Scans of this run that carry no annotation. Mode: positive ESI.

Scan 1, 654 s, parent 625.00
m/z;intensidade
443.3351;100.0
368.4256;90.2
399.3082;77.9
385.1793;44.8
487.3609;39.6
622.3399;32.8
105.0701;31.9
355.2825;31.6
600.3257;29.6
578.3143;23.6
622.8418;23.2
444.3383;22.7
369.4286;21.4
600.8284;20.5
200.2020;19.4
556.3005;17.7
400.3117;16.3
578.8160;16.2

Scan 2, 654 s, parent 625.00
m/z;intensidade
443.3353;100.0
368.4257;75.4
399.3086;67.2
487.3612;48.9
385.1788;42.6
600.3262;32.7
355.2829;30.8
622.3407;29.5
105.0704;28.5
578.3137;26.1
444.3384;23.9
531.3877;20.8
622.8414;20.6
369.4291;20.0
600.8279;19.4
578.8168;17.1
556.3008;16.3
400.3124;14.2

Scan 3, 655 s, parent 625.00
m/z;intensidade
443.3346;100.0
368.4252;66.6
399.3084;63.1
487.3604;57.4
385.1781;39.3
600.3259;31.4
355.2823;28.7
531.3870;28.4
578.3132;26.0
105.0702;25.0
600.8284;23.7
444.3379;23.2
622.3391;22.8
556.3004;18.1
578.8157;18.1
369.4285;17.7
575.4129;15.2
622.8396;15.0

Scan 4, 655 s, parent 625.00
m/z;intensidade
443.3348;100.0
487.3607;67.4
399.3082;65.1
368.4255;61.4
385.1786;39.4
531.3868;35.4
578.3128;29.8
355.2826;29.4
600.3263;27.0
105.0700;24.8
444.3374;23.5
575.4128;23.1
556.2999;20.7
600.8275;19.3
578.8148;19.2
619.4389;18.7
279.0946;18.2
622.3396;18.0

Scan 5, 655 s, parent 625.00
m/z;intensidade
443.3347;100.0
487.3611;73.0
399.3088;67.9
368.4255;59.1
531.3868;42.0
385.1788;39.9
578.3132;28.7
575.4136;28.4
355.2822;26.5
619.4398;23.6
444.3388;23.5
556.3006;22.8
600.3268;22.0
105.0698;21.3
578.8152;18.4
488.3651;16.7
600.8286;15.7
400.3117;14.5

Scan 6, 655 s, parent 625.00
m/z;intensidade
443.3348;100.0
487.3617;78.7
399.3085;76.3
368.4255;57.0
531.3875;46.9
385.1786;39.5
575.4139;32.5
355.2823;27.3
619.4387;26.1
578.3147;24.0
485.1136;23.9
556.3007;22.8
444.3379;22.7
105.0702;18.8
201.0467;17.8
279.0941;17.7
133.0867;17.1
488.3642;17.0

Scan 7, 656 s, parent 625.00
m/z;intensidade
443.3345;100.0
399.3084;81.9
487.3606;77.1
368.4258;54.4
531.3873;52.3
485.1132;47.2
385.1789;38.5
575.4128;38.1
619.4388;28.1
355.2831;26.6
444.3382;22.4
556.3015;21.8
488.3646;18.9
578.3135;18.8
486.1136;17.3
105.0704;17.2
133.0862;16.5
201.0468;16.1

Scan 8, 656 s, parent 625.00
m/z;intensidade
443.3347;100.0
399.3087;87.7
485.1131;79.1
487.3608;69.6
368.4260;49.3
531.3868;48.3
385.1785;38.6
575.4130;36.4
486.1141;31.4
619.4403;27.5
355.2823;25.5
444.3390;24.6
487.1121;22.2
400.3117;18.0
133.0863;16.6
488.3639;16.5
556.3002;16.5
98.9618;15.6

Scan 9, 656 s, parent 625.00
m/z;intensidade
485.1126;100.0
443.3343;91.4
399.3090;77.3
487.3604;62.2
486.1141;42.7
531.3867;39.1
368.4255;38.9
575.4138;30.8
385.1782;29.7
487.1120;27.5
444.3380;21.9
619.4391;21.8
355.2822;20.0
279.0935;15.7
400.3115;14.9
201.0473;14.8
207.0338;13.3
488.3632;12.8

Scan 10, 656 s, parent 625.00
m/z;intensidade
485.1132;100.0
443.3349;68.4
399.3089;52.4
487.3606;42.0
486.1140;41.2
487.1115;26.8
531.3868;26.6
368.4255;23.9
385.1786;20.3
575.4137;20.0
444.3382;16.1
619.4399;15.2
355.2831;12.5
341.0186;11.0
279.0934;10.9
281.0519;10.7
488.3648;10.6
400.3119;10.3

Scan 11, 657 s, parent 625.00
m/z;intensidade
485.1132;100.0
443.3347;59.2
486.1143;41.0
399.3086;40.5
487.3607;35.4
487.1113;27.5
531.3868;21.9
368.4254;17.4
385.1782;15.7
575.4131;14.8
444.3378;13.0
619.4393;11.9
281.0519;11.8
207.0329;10.9
341.0186;10.8
355.2819;8.6
400.3122;8.0
201.0464;7.9

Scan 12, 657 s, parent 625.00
m/z;intensidade
485.1126;100.0
443.3343;53.5
486.1136;41.0
487.3600;32.9
399.3083;32.7
487.1115;26.9
531.3868;18.7
368.4251;14.5
385.1786;13.2
575.4122;12.9
444.3379;12.5
341.0176;11.1
281.0510;11.0
207.0324;10.4
619.4385;9.9
201.0464;8.2
488.1107;8.1
488.3630;7.7

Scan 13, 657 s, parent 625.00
m/z;intensidade
485.1127;100.0
443.3347;50.0
486.1140;42.7
487.3606;34.3
399.3086;28.9
487.1118;28.2
531.3874;20.1
368.4254;12.9
575.4127;12.9
385.1789;12.6
444.3376;11.6
341.0184;11.1
281.0517;10.7
207.0327;9.9
619.4380;9.3
488.3640;8.1
488.1118;8.0
279.0941;6.4

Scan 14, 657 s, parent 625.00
m/z;intensidade
485.1130;100.0
443.3346;48.7
486.1139;40.1
487.3607;37.1
399.3087;26.6
487.1115;26.6
531.3869;20.0
575.4132;14.0
385.1787;12.0
444.3382;12.0
281.0514;11.7
368.4254;11.5
341.0179;11.1
619.4391;10.5
207.0330;10.1
488.3650;8.9
488.1120;7.4
279.0940;6.6

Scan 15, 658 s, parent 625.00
m/z;intensidade
485.1135;100.0
443.3349;48.8
486.1141;40.7
487.3611;38.7
487.1122;29.4
531.3881;23.4
399.3083;23.3
575.4135;15.1
368.4262;13.0
281.0521;12.4
385.1795;12.3
619.4404;11.5
341.0186;10.7
444.3383;10.5
207.0335;9.8
488.3653;8.9
488.1117;8.0
201.0474;6.9

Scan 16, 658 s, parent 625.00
m/z;intensidade
485.1130;100.0
443.3349;51.4
487.3607;42.2
486.1137;40.6
487.1117;28.6
531.3872;26.9
399.3084;23.7
575.4138;19.3
619.4399;13.4
385.1781;13.0
368.4259;12.3
341.0186;11.6
281.0516;11.4
444.3377;11.3
488.3648;9.8
207.0332;9.3
279.0945;8.6
201.0474;8.1

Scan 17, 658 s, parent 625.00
m/z;intensidade
485.1132;100.0
443.3347;52.1
487.3606;43.7
486.1141;40.8
531.3875;30.7
487.1121;27.6
399.3084;22.7
575.4137;20.7
619.4398;16.0
385.1786;14.2
368.4259;12.6
444.3378;11.5
341.0188;10.8
281.0516;10.6
488.3645;10.5
279.0948;9.8
207.0327;9.5
201.0471;9.0

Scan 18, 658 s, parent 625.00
m/z;intensidade
485.1133;100.0
443.3343;57.0
487.3608;51.2
486.1139;42.2
531.3876;34.9
487.1118;27.2
575.4136;26.0
399.3086;23.8
385.1786;19.0
619.4387;16.9
368.4254;14.4
488.3647;12.9
444.3389;12.0
341.0186;11.4
281.0523;10.9
279.0937;10.4
201.0467;10.2
98.9617;9.3

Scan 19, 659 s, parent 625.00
m/z;intensidade
485.1131;100.0
443.3348;67.7
487.3611;61.4
531.3869;43.4
486.1140;40.6
575.4131;29.5
487.1124;28.4
399.3090;27.8
385.1788;23.2
619.4396;22.6
368.4260;17.7
201.0470;14.5
488.3645;14.4
279.0940;14.3
444.3370;12.8
98.9619;12.3
341.0188;10.6
281.0520;10.2

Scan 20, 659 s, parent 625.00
m/z;intensidade
485.1133;100.0
443.3348;80.1
487.3608;76.3
531.3875;55.4
575.4142;40.3
486.1136;36.5
399.3087;33.6
385.1794;32.3
487.1121;28.3
619.4405;28.1
368.4263;22.7
201.0470;19.2
98.9619;18.6
279.0935;17.8
488.3644;16.3
444.3378;16.0
532.3915;14.0
133.0869;12.1

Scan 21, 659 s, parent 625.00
m/z;intensidade
443.3345;100.0
487.3601;96.2
485.1130;88.5
531.3875;73.2
575.4126;51.5
399.3082;49.7
385.1787;44.7
486.1152;35.9
619.4388;34.1
368.4262;31.7
279.0946;30.5
201.0463;27.4
487.1111;24.2
98.9611;20.9
488.3634;20.3
444.3384;19.3
532.3918;18.2
133.0862;17.9

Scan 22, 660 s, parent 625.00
m/z;intensidade
443.3350;100.0
487.3605;94.3
531.3875;72.3
485.1133;61.5
575.4139;56.2
399.3083;53.6
385.1787;51.7
279.0942;40.2
619.4393;39.2
368.4252;31.7
98.9624;29.2
201.0464;28.9
486.1139;24.4
355.2829;23.1
488.3654;23.0
444.3378;21.9
100.0763;19.8
133.0869;19.7

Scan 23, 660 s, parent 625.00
m/z;intensidade
443.3345;100.0
487.3608;91.5
531.3866;67.2
385.1794;62.5
399.3081;55.5
575.4134;52.1
619.4390;36.4
368.4247;34.9
279.0930;34.7
201.0469;32.3
485.1133;32.0
98.9618;31.0
567.3522;27.3
355.2829;25.7
444.3391;23.2
100.0757;22.4
488.3636;20.4
532.3914;17.8

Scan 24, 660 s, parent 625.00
m/z;intensidade
443.3344;100.0
487.3611;93.1
531.3870;68.8
385.1786;62.7
399.3078;56.1
575.4131;49.6
279.0937;37.2
368.4258;35.8
201.0465;33.7
98.9614;32.9
355.2822;32.7
567.3500;31.7
619.4386;30.6
100.0758;23.5
488.3646;19.5
257.2267;19.1
444.3365;17.8
485.1143;17.1

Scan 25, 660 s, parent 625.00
m/z;intensidade
443.3342;100.0
487.3614;81.0
385.1784;67.2
531.3874;59.5
399.3087;57.8
201.0475;47.0
355.2823;42.0
279.0930;41.0
575.4133;37.7
368.4257;35.6
98.9616;35.1
567.3495;34.7
619.4396;27.6
100.0758;24.1
444.3399;18.0
488.3651;16.4
257.2275;16.4
124.0874;15.0

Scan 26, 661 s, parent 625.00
m/z;intensidade
443.3343;100.0
487.3602;77.8
385.1786;70.0
399.3088;58.9
531.3871;57.0
355.2831;51.6
201.0475;49.6
279.0942;47.3
575.4129;41.7
567.3527;40.9
98.9620;40.0
368.4261;37.4
100.0760;31.4
619.4409;27.1
444.3404;20.2
124.0876;19.3
488.3661;17.2
257.2277;16.3

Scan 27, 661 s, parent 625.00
m/z;intensidade
443.3339;100.0
487.3608;76.0
385.1787;74.2
355.2821;61.2
399.3083;60.4
531.3868;47.4
201.0465;45.6
279.0935;42.7
98.9620;39.8
368.4267;35.9
575.4126;32.2
567.3510;31.4
100.0760;28.1
444.3390;25.2
619.4373;22.4
488.3645;19.0
427.2451;18.6
124.0874;17.2

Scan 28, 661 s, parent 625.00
m/z;intensidade
443.3343;100.0
487.3611;76.6
385.1784;73.2
355.2821;66.7
399.3075;61.7
279.0947;53.3
531.3878;48.5
201.0468;47.6
98.9620;42.3
427.2464;41.5
368.4258;36.7
575.4136;34.5
100.0759;30.0
619.4396;24.1
567.3488;22.1
301.0765;20.2
444.3383;19.1
124.0873;17.4

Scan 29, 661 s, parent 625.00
m/z;intensidade
443.3347;100.0
487.3611;75.6
385.1792;72.3
355.2825;67.3
427.2459;66.9
399.3089;65.4
279.0939;54.3
201.0468;49.0
531.3866;46.8
98.9621;44.8
368.4256;35.3
575.4147;31.1
100.0762;31.0
301.0757;23.0
567.3512;22.9
444.3390;22.4
619.4392;20.1
267.0000;17.1

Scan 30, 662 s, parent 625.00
m/z;intensidade
427.2458;100.0
443.3345;95.6
399.3090;80.3
487.3616;80.0
385.1789;76.9
355.2826;66.6
279.0948;60.6
201.0468;55.1
531.3880;45.6
98.9622;45.0
368.4256;33.3
100.0760;32.6
575.4133;30.8
267.0005;23.2
355.0705;22.9
428.2498;22.2
301.0758;20.6
444.3386;20.0

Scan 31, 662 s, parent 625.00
m/z;intensidade
427.2462;100.0
443.3352;76.7
399.3081;68.0
487.3607;56.2
385.1787;53.6
355.2832;46.0
279.0948;41.8
201.0473;38.3
531.3877;34.4
98.9619;34.2
368.4259;26.8
100.0763;26.0
575.4153;24.6
428.2493;23.3
267.0001;22.3
355.0708;20.1
619.4390;16.6
444.3394;16.2

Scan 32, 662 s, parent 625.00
m/z;intensidade
427.2466;100.0
443.3351;66.1
399.3091;61.9
385.1794;49.5
487.3608;42.3
201.0471;33.0
98.9623;32.7
355.2827;32.7
279.0944;32.4
531.3881;30.5
355.0710;23.5
368.4263;22.8
266.9998;22.4
428.2496;22.2
100.0761;19.6
575.4139;16.1
429.2588;15.2
444.3398;14.4

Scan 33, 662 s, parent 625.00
m/z;intensidade
427.2465;100.0
399.3086;74.8
443.3344;69.5
385.1787;50.4
487.3617;45.6
279.0947;37.8
201.0466;30.3
98.9619;28.1
355.2823;28.1
531.3873;27.2
267.0002;23.1
428.2494;22.4
100.0760;21.3
368.4262;20.6
355.0707;20.4
575.4144;18.9
429.2608;15.9
444.3394;14.1

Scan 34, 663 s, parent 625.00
m/z;intensidade
427.2460;100.0
399.3082;94.5
443.3347;91.6
487.3607;56.0
385.1788;56.0
279.0944;42.8
201.0469;38.4
98.9621;33.4
531.3874;32.8
355.2814;28.7
100.0763;26.9
368.4256;25.4
355.0703;24.7
266.9998;24.5
575.4129;21.6
428.2493;20.2
444.3389;20.1
400.3112;19.7

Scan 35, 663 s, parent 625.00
m/z;intensidade
443.3344;100.0
399.3086;85.0
427.2467;75.7
487.3611;59.1
385.1788;56.2
201.0467;40.1
279.0938;38.3
98.9618;35.6
531.3877;31.6
100.0760;27.9
355.2831;26.8
256.2643;24.7
368.4247;22.0
575.4143;20.6
444.3381;20.2
400.3118;18.8
259.2433;18.0
266.9992;16.9

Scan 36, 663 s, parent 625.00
m/z;intensidade
443.3342;100.0
399.3089;79.4
487.3611;58.4
385.1787;54.0
427.2466;48.2
279.0941;35.9
531.3876;34.6
98.9617;32.7
201.0470;31.5
256.2644;25.8
100.0762;25.3
259.2431;24.9
444.3381;23.1
575.4130;22.9
355.2821;22.4
368.4253;20.7
429.2620;17.1
305.2473;16.9

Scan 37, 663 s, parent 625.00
m/z;intensidade
443.3345;100.0
399.3087;66.4
487.3606;62.2
385.1793;50.9
201.0473;36.5
531.3882;34.7
279.0938;32.6
98.9621;31.4
259.2418;30.8
427.2470;25.8
575.4124;24.8
256.2643;24.2
327.2303;23.5
100.0767;21.4
305.2478;20.9
444.3377;19.8
355.2822;19.5
619.4402;17.4

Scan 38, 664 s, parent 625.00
m/z;intensidade
443.3346;100.0
487.3613;71.1
399.3082;50.7
259.2428;48.6
385.1790;44.8
279.0938;41.3
201.0468;39.8
531.3870;39.7
327.2293;32.4
98.9622;29.0
575.4148;28.2
305.2471;27.8
100.0759;23.3
256.2644;22.9
444.3386;21.1
619.4407;19.3
355.2824;17.0
488.3649;16.4

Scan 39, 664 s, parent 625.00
m/z;intensidade
443.3343;100.0
487.3608;81.9
259.2421;74.3
399.3082;54.1
531.3871;50.4
385.1788;49.9
327.2285;47.2
279.0944;40.9
305.2480;38.5
201.0470;37.7
575.4138;35.3
98.9617;33.2
100.0761;26.9
619.4391;26.0
355.2828;21.8
444.3380;21.2
256.2639;20.9
135.1171;20.4

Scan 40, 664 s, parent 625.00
m/z;intensidade
259.2429;100.0
443.3350;98.1
487.3607;79.3
327.2297;67.5
399.3088;53.8
531.3868;52.5
385.1787;48.6
305.2474;48.0
279.0942;41.2
201.0470;40.8
575.4130;37.7
98.9617;33.5
619.4389;27.0
100.0764;26.8
135.1170;24.3
368.4265;20.0
496.3296;20.0
488.3647;19.8

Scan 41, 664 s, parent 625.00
m/z;intensidade
259.2430;100.0
443.3347;67.5
487.3613;61.3
327.2300;59.2
305.2482;46.5
531.3887;46.4
385.1795;38.7
399.3091;37.3
279.0945;34.6
201.0470;31.7
575.4142;30.7
98.9614;25.3
135.1176;24.7
100.0766;22.8
619.4399;22.3
260.2463;19.4
496.3305;18.3
149.1334;16.5

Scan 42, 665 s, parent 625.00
m/z;intensidade
259.2425;100.0
327.2295;61.3
443.3344;58.3
487.3609;54.2
305.2480;46.2
531.3868;38.4
385.1782;35.6
399.3084;32.0
279.0944;28.3
575.4134;27.8
98.9618;26.9
135.1164;25.6
201.0466;25.5
619.4398;22.8
100.0762;21.8
260.2464;19.2
95.0856;18.2
496.3281;18.0

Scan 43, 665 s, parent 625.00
m/z;intensidade
259.2426;100.0
327.2298;65.6
443.3349;58.4
305.2475;51.1
487.3611;49.7
531.3875;40.3
385.1788;36.3
399.3081;34.3
279.0938;34.0
201.0466;33.1
135.1170;30.0
98.9618;27.1
575.4138;26.4
100.0764;24.0
496.3289;23.8
95.0860;23.0
149.1337;22.0
619.4388;20.9

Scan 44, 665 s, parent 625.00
m/z;intensidade
259.2427;100.0
443.3344;67.0
327.2298;65.7
487.3607;51.7
305.2478;47.3
279.0938;45.6
135.1174;45.5
385.1794;42.7
201.0470;41.2
531.3867;40.4
399.3083;35.6
496.3297;35.0
95.0860;33.1
100.0760;31.8
98.9617;29.8
575.4130;29.3
149.1332;29.1
282.2807;28.1

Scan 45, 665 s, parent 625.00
m/z;intensidade
259.2433;100.0
443.3344;69.6
327.2291;63.3
135.1171;62.6
279.0943;57.7
487.3601;56.2
282.2798;55.9
201.0468;52.0
95.0856;51.6
305.2484;49.5
385.1791;48.0
121.1014;47.2
100.0762;43.0
496.3291;42.4
97.1016;41.1
399.3089;40.6
149.1329;40.2
98.9619;38.9

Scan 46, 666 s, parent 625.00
m/z;intensidade
282.2798;100.0
135.1172;93.9
443.3338;93.0
259.2419;79.5
95.0859;72.2
487.3610;69.2
279.0936;68.3
121.1019;67.3
97.1019;66.2
100.0762;64.4
247.2422;64.3
201.0465;60.4
149.1332;57.6
83.0859;56.1
385.1787;55.6
327.2294;54.0
107.0860;53.3
109.1014;52.8

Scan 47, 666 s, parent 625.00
m/z;intensidade
282.2798;100.0
135.1175;78.8
95.0859;72.1
443.3347;71.6
121.1018;70.1
97.1017;66.9
247.2424;66.0
83.0864;64.0
496.3298;59.5
279.0938;55.0
487.3608;53.6
107.0858;53.3
100.0758;51.9
265.2534;51.0
201.0464;50.7
149.1326;50.0
109.1015;49.3
98.9622;47.1

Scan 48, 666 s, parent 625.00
m/z;intensidade
282.2792;100.0
135.1171;83.5
95.0860;80.4
443.3343;73.7
496.3301;73.1
247.2427;70.3
97.1014;70.1
121.1016;69.4
100.0763;62.2
487.3613;60.4
83.0862;59.8
107.0856;55.4
149.1325;53.0
279.0942;51.3
265.2539;50.7
93.0702;49.8
201.0469;48.9
109.1015;48.7

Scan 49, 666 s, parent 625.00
m/z;intensidade
282.2799;100.0
135.1173;77.8
496.3301;75.6
443.3340;71.5
95.0858;71.1
97.1015;70.5
100.0763;66.3
279.0940;63.8
121.1012;61.9
247.2425;59.0
201.0470;58.5
487.3616;57.6
83.0857;54.6
81.0705;48.6
109.1015;48.3
107.0859;47.3
98.9616;46.3
149.1330;46.0

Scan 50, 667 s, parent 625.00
m/z;intensidade
496.3293;100.0
282.2798;87.4
443.3339;79.2
279.0937;67.4
201.0473;62.3
100.0760;61.5
135.1173;61.3
487.3606;60.0
95.0861;57.9
97.1013;56.4
98.9617;52.8
121.1019;52.2
247.2430;51.9
496.8301;49.8
83.0860;49.2
355.2830;45.0
81.0701;43.2
399.3085;41.9

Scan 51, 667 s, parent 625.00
m/z;intensidade
496.3297;100.0
443.3348;70.2
279.0937;63.6
201.0469;60.4
282.2799;56.4
100.0761;55.5
487.3611;55.0
98.9620;51.6
496.8322;48.9
95.0860;45.4
135.1173;42.3
355.2827;37.5
399.3081;36.0
121.1015;34.9
97.1016;34.0
247.2428;33.5
531.3879;32.6
385.1790;30.3

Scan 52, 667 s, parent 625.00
m/z;intensidade
496.3291;100.0
201.0467;58.4
443.3342;57.5
279.0939;55.1
496.8316;52.3
100.0763;46.0
98.9618;44.4
487.3608;43.3
399.3093;34.1
355.2830;31.9
282.2799;30.2
531.3885;26.3
385.1790;25.7
95.0857;24.5
135.1175;23.8
301.0753;23.1
124.0876;22.5
97.1013;20.4

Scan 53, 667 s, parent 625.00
m/z;intensidade
496.3286;100.0
443.3341;55.4
201.0470;52.5
496.8316;52.2
279.0944;51.6
487.3598;42.6
98.9617;42.0
100.0760;36.8
399.3076;27.9
355.2812;27.5
266.9993;25.0
531.3863;24.5
355.0700;23.8
301.0761;22.0
124.0876;21.6
385.1779;20.5
95.0859;18.9
100.9577;17.8

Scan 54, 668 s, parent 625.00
m/z;intensidade
496.3303;100.0
443.3357;50.2
201.0473;48.0
279.0943;46.6
496.8312;42.8
98.9622;40.5
267.0004;36.9
487.3617;35.0
100.0760;33.6
355.0716;32.5
399.3092;25.6
355.2826;23.4
531.3878;19.3
385.1804;18.0
301.0760;17.9
124.0877;15.6
497.3325;15.1
368.4268;14.8

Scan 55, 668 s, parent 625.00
m/z;intensidade
496.3293;100.0
267.0005;62.1
355.0710;61.5
496.8312;52.0
201.0471;47.5
443.3350;47.3
279.0937;45.6
98.9621;42.7
487.3612;35.1
100.0767;32.7
399.3103;24.2
355.2825;23.9
531.3868;19.9
385.1802;18.3
356.0727;17.9
124.0874;17.3
497.3336;17.0
301.0757;16.7

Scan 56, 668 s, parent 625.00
m/z;intensidade
496.3296;100.0
266.9999;80.3
355.0711;75.0
279.0945;54.8
496.8320;52.4
443.3356;49.6
201.0474;48.2
98.9621;37.8
487.3599;29.6
100.0761;29.4
399.3096;26.5
356.0711;23.4
531.3875;22.1
301.0758;18.3
355.2818;18.2
497.3356;16.2
268.0001;15.6
385.1800;15.1

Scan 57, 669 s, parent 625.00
m/z;intensidade
496.3290;100.0
266.9995;98.1
355.0704;89.5
201.0468;50.7
496.8311;49.7
279.0935;49.2
443.3347;41.6
98.9618;38.7
487.3613;32.3
100.0757;29.1
356.0708;28.2
399.3086;28.2
301.0763;20.9
268.0006;20.6
357.0689;17.9
268.9960;16.9
124.0872;16.4
497.3312;16.3

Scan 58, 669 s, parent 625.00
m/z;intensidade
496.3289;100.0
266.9999;97.9
355.0707;83.9
496.8307;48.2
279.0943;40.8
201.0471;39.9
443.3345;38.0
98.9620;34.2
487.3615;30.0
100.0760;27.5
356.0710;27.3
399.3093;22.0
267.9998;17.9
357.0693;16.6
497.3358;16.4
301.0756;15.8
531.3872;15.0
124.0873;15.0

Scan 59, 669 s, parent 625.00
m/z;intensidade
496.3293;100.0
266.9998;84.4
355.0706;75.1
496.8307;51.1
201.0470;38.1
279.0934;37.1
443.3336;35.3
98.9619;33.7
100.0756;30.0
356.0713;26.5
487.3610;25.3
399.3095;22.6
267.9997;17.7
531.3876;16.3
124.0872;15.3
268.9940;15.2
497.3317;15.1
357.0690;14.2

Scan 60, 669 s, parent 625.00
m/z;intensidade
496.3291;100.0
266.9999;56.7
355.0701;54.3
496.8307;44.1
279.0941;40.5
201.0466;35.2
443.3344;33.6
98.9618;29.2
487.3598;26.0
100.0758;23.5
399.3079;20.8
356.0717;17.8
497.3312;14.9
301.0766;14.2
531.3865;13.4
124.0869;12.6
268.0001;12.5
376.3184;11.5

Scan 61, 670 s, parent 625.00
m/z;intensidade
496.3290;100.0
496.8312;52.1
355.0700;46.1
266.9995;45.2
279.0933;44.8
201.0473;39.4
443.3347;38.3
98.9616;31.8
100.0765;29.2
487.3610;26.6
399.3083;21.1
497.3327;17.5
301.0761;17.3
531.3885;14.6
124.0869;14.5
356.0723;13.4
376.3189;11.3
368.4255;10.9

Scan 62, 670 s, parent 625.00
m/z;intensidade
496.3295;100.0
496.8309;54.9
279.0935;36.6
201.0468;36.3
443.3362;33.5
98.9620;31.4
266.9998;25.9
100.0759;25.4
355.0701;24.6
487.3607;22.5
399.3083;21.0
497.3326;16.2
301.0762;14.1
124.0875;14.0
531.3877;13.7
100.9580;11.2
575.4142;9.5
591.3901;9.3

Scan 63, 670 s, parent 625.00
m/z;intensidade
496.3293;100.0
496.8318;48.3
443.3353;36.4
279.0945;34.3
201.0470;34.1
98.9617;28.8
487.3604;25.1
100.0761;23.8
399.3098;19.9
531.3893;15.4
124.0873;14.2
497.3302;13.1
355.0705;13.1
301.0757;12.9
267.0005;12.8
100.9572;12.8
385.1795;11.6
368.4256;9.4

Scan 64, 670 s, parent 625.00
m/z;intensidade
496.3303;100.0
496.8313;48.6
279.0951;36.9
201.0475;34.8
443.3350;32.0
98.9620;30.9
487.3625;24.8
100.0764;24.2
399.3091;19.4
497.3321;15.3
301.0768;14.0
124.0873;13.2
531.3853;11.8
100.9574;10.6
385.1813;10.2
368.4263;10.1
479.2635;9.8
591.3884;8.6

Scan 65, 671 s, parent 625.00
m/z;intensidade
496.3294;100.0
496.8319;53.5
279.0945;40.1
443.3346;31.5
201.0466;31.0
98.9624;30.4
100.0764;26.6
487.3618;24.2
399.3084;18.6
497.3324;16.1
531.3885;15.6
301.0758;15.3
124.0871;12.8
385.1790;10.1
591.3896;10.0
100.9577;9.4
575.4149;8.4
69.9946;8.3

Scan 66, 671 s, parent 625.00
m/z;intensidade
496.3297;100.0
496.8324;51.8
279.0947;40.1
201.0467;34.3
98.9622;29.4
443.3340;29.1
100.0764;25.7
487.3603;22.9
497.3313;17.5
399.3103;17.1
124.0878;15.6
301.0770;14.6
531.3907;14.4
100.9570;10.5
385.1780;10.5
95.0871;9.2
124.9666;9.1
429.3206;8.6

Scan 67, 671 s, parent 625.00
m/z;intensidade
496.3297;100.0
496.8311;48.8
279.0943;37.1
201.0468;35.9
443.3343;32.7
98.9619;28.8
100.0757;25.1
487.3615;22.9
399.3080;22.4
497.3315;16.5
124.0873;15.0
301.0753;14.6
531.3867;12.9
385.1800;12.2
100.9576;11.0
591.3887;10.7
124.9648;9.1
429.3161;8.6

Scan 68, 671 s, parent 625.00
m/z;intensidade
496.3289;100.0
496.8318;57.3
279.0941;37.5
201.0469;34.6
443.3345;32.3
98.9621;32.1
100.0757;24.7
487.3604;23.3
399.3077;18.7
497.3331;15.7
385.1803;15.3
124.0869;15.1
531.3878;12.4
301.0756;11.7
429.3163;11.1
376.3191;11.1
100.9571;11.1
575.4154;9.8

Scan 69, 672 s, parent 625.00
m/z;intensidade
496.3296;100.0
496.8308;47.2
279.0942;44.8
201.0464;35.5
443.3339;33.3
98.9619;30.1
100.0764;25.0
487.3618;21.3
399.3087;20.5
301.0769;18.7
385.1795;16.5
497.3311;14.4
376.3193;13.4
124.0871;13.4
270.2800;12.3
100.9573;11.6
531.3881;10.9
368.4264;10.2

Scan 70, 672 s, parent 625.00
m/z;intensidade
496.3296;100.0
496.8323;54.2
279.0944;37.7
201.0473;37.7
443.3351;33.1
98.9619;30.0
100.0759;24.6
487.3602;21.1
399.3093;18.2
497.3336;18.1
385.1808;17.4
124.0876;16.3
376.3197;14.5
531.3869;14.1
270.2789;13.0
95.0864;12.1
301.0753;11.8
479.2651;10.7

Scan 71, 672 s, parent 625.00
m/z;intensidade
496.3287;100.0
496.8314;48.4
279.0936;38.2
201.0469;37.9
98.9621;32.2
443.3346;32.0
100.0761;27.0
487.3618;22.6
385.1795;20.4
399.3078;20.1
124.0876;17.5
301.0759;17.2
497.3317;14.9
531.3881;14.9
270.2796;13.4
376.3199;11.7
95.0862;11.7
124.9650;9.8

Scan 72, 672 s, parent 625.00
m/z;intensidade
496.3292;100.0
496.8315;51.3
279.0939;44.4
201.0466;41.0
443.3336;34.7
98.9616;33.4
100.0763;29.9
385.1797;23.7
487.3596;23.6
497.3345;20.0
399.3093;19.8
301.0760;18.6
124.0876;17.6
270.2812;16.8
531.3882;12.5
376.3192;11.9
95.0856;11.0
124.9646;10.7

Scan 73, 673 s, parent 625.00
m/z;intensidade
496.3300;100.0
496.8319;49.2
279.0942;42.4
201.0467;38.8
98.9619;36.1
443.3349;31.7
100.0765;30.0
385.1792;25.4
487.3615;23.5
399.3091;18.4
497.3338;16.7
531.3883;16.7
124.0869;16.4
301.0763;15.5
95.0862;12.6
100.9575;11.6
270.2801;11.3
229.1418;9.9

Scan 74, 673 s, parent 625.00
m/z;intensidade
496.3297;100.0
201.0470;51.7
279.0945;50.9
496.8320;48.1
443.3347;35.6
98.9619;35.2
100.0761;30.4
385.1794;29.3
487.3616;23.9
399.3080;21.1
301.0775;17.6
497.3310;15.9
124.0875;15.8
531.3876;13.9
100.9581;13.0
95.0862;11.9
479.2646;10.7
575.4156;10.3

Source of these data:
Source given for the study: cover crops
Study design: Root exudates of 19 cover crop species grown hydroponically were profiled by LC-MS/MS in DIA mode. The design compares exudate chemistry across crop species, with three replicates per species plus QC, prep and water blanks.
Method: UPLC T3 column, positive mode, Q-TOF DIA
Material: root exudate
Setting: hydroponic
Title: CoverCrop RootExudates LCMS/MS DIA
Accession: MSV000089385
